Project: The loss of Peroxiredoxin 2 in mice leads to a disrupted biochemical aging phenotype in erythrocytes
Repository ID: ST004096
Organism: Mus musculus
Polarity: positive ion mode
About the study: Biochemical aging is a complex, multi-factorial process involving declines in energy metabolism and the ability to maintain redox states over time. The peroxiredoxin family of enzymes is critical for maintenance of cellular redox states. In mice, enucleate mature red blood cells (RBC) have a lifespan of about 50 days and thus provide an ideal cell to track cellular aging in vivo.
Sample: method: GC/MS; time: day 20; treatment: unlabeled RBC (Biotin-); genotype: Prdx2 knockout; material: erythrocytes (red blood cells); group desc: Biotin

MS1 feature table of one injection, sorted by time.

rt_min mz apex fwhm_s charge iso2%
14.23 428.4 6.4e4 2 - -
14.24 313.2 7.3e4 4 - -
14.24 254.2 6.2e4 1 - -
14.24 251.2 7.3e4 5 - -
14.24 342.1 1.6e5 3 - -
14.24 355.3 1.4e5 3 - -
14.24 132.7 1.4e5 4 - -
14.24 264.7 9.1e4 2 - -
14.24 131.3 8.7e4 1 - -
14.24 93.0 6.9e4 2 - -
14.24 399.1 6.7e4 1 - -
14.25 191.7 7.6e4 2 - -
14.25 431.2 6.9e4 2 - -
14.25 71.9 6.9e4 2 - -
14.26 280.6 1.9e5 3 - -
14.26 163.0 7.8e4 3 - -
14.26 344.2 6.6e4 1 - -
14.26 429.2 1.5e5 3 - -
14.26 326.0 7.3e4 3 - -
14.27 415.1 1.0e5 3 - -
14.27 57.2 8.0e4 5 - -
14.27 95.3 6.9e4 6 - -
14.27 55.0 8.9e4 6 - -
14.27 204.4 7.9e4 2 - -
14.28 221.1 1.3e5 4 - -
14.29 223.0 9.4e4 1 - -
14.29 279.3 8.3e4 2 - -
14.29 176.9 7.7e4 3 - -
14.29 195.1 6.8e4 3 - -
14.29 300.3 6.5e4 2 - -
14.29 205.0 1.2e5 4 - -
14.30 249.1 1.1e5 1 - -
14.30 71.0 6.7e4 2 - -
14.30 66.2 6.3e4 1 - -
14.31 177.2 1.0e5 1 - -
14.31 354.7 8.0e4 2 - -
14.31 131.2 6.3e4 4 - -
14.31 195.1 1.0e5 1 - -
14.31 356.2 9.2e4 3 - -
14.31 96.7 8.8e4 3 - -
